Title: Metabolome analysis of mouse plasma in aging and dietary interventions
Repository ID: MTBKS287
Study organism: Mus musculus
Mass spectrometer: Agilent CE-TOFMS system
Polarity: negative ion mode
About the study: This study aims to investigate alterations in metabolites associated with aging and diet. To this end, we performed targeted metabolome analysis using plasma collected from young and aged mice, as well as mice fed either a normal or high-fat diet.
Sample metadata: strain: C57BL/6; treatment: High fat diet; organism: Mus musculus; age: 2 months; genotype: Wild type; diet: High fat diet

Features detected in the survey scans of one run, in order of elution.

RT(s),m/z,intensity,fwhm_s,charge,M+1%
224,118.451,1.9e3,9,-,-
224,144.990,1.8e3,5,-,-
224,96.969,1.6e3,11,-,-
225,118.425,1.8e3,8,-,-
226,118.856,1.7e3,7,-,-
226,120.363,4.8e3,7,-,-
226,61.586,1.6e3,5,-,-
228,120.606,3.5e3,6,-,-
228,194.984,2.3e3,17,-,-
228,61.327,2.0e3,7,-,-
228,121.207,2.4e3,4,-,-
229,60.663,3.3e3,5,-,-
229,77.023,2.2e3,35,-,-
230,58.914,4.2e3,7,-,-
230,118.097,1.9e3,9,-,-
230,119.975,6.6e3,10,-,-
230,92.336,3.1e3,5,-,-
230,123.988,2.2e3,7,-,-
231,194.989,2.0e3,5,-,-
231,86.003,1.5e3,91,-,-
232,61.094,3.0e3,5,-,-
232,59.832,9.6e3,5,-,-
232,61.646,1.6e3,6,-,-
233,120.542,3.8e3,11,-,-
234,121.201,2.3e3,4,-,-
234,118.477,2.0e3,5,-,-
234,60.202,6.1e3,11,-,-
234,682.024,1.7e3,31,-,-
234,61.792,1.4e3,6,-,-
236,120.600,3.4e3,5,-,-
237,92.133,9.9e3,22,-,-
237,120.504,4.1e3,6,-,-
237,61.090,3.0e3,3,-,-
237,194.984,2.0e3,27,-,-
237,61.559,1.7e3,4,-,-
238,58.519,2.5e3,7,-,-
238,121.304,2.0e3,7,-,-
238,60.184,6.7e3,5,-,-
238,61.659,1.6e3,5,-,-
239,120.173,7.6e3,13,-,-
239,122.046,2.5e3,5,-,-
239,61.286,2.0e3,5,-,-
239,121.598,1.6e3,7,-,-
240,59.729,1.2e4,10,-,-
240,118.375,1.9e3,6,-,-
240,62.024,2.4e3,11,-,-
241,120.351,4.9e3,5,-,-
241,120.446,4.4e3,7,-,-
242,121.483,1.8e3,4,-,-
242,61.655,1.5e3,4,-,-
243,91.036,2.0e3,9,-,-
244,92.218,4.0e3,5,-,-
244,121.195,2.3e3,7,-,-
244,121.688,1.7e3,4,-,-
245,60.347,4.9e3,3,-,-
245,58.691,4.2e3,8,-,-
246,60.446,4.2e3,5,-,-
246,137.047,2.3e3,265,-,-
247,61.381,1.8e3,4,-,-
247,118.983,1.6e3,6,-,-
247,121.759,1.4e3,4,-,-
248,58.856,4.3e3,9,-,-
248,121.407,2.0e3,7,-,-
248,106.025,1.9e3,9,-,-
248,121.470,1.8e3,4,-,-
249,150.048,2.0e3,140,-,-
250,61.372,1.9e3,6,-,-
250,58.463,1.4e3,5,-,-
250,60.573,3.6e3,7,-,-
250,123.993,2.3e3,34,-,-
252,60.166,6.9e3,19,-,-
252,60.184,6.5e3,5,-,-
252,60.464,4.0e3,5,-,-
252,61.090,3.0e3,6,-,-
252,61.254,2.2e3,5,-,-
252,121.426,1.8e3,6,-,-
253,61.199,2.3e3,7,-,-
254,89.025,1.5e3,19,-,-
255,60.491,4.0e3,5,-,-
255,120.638,3.4e3,5,-,-
255,65.999,1.4e3,41,-,-
255,123.989,2.6e3,6,-,-
255,121.599,1.8e3,5,-,-
256,120.173,7.2e3,3,-,-
256,122.046,2.6e3,7,-,-
256,60.963,2.4e3,19,-,-
257,58.581,3.3e3,3,-,-
257,92.515,1.8e3,5,-,-
257,121.804,1.5e3,7,-,-
257,61.915,1.4e3,8,-,-
257,92.133,9.5e3,7,-,-
257,58.687,4.1e3,5,-,-
257,121.380,1.9e3,3,-,-
257,118.831,1.6e3,5,-,-
257,62.067,1.4e3,7,-,-
258,61.281,2.2e3,8,-,-
258,194.989,1.8e3,6,-,-
259,119.962,6.6e3,5,-,-
259,120.383,4.5e3,8,-,-
259,119.808,9.6e3,5,-,-
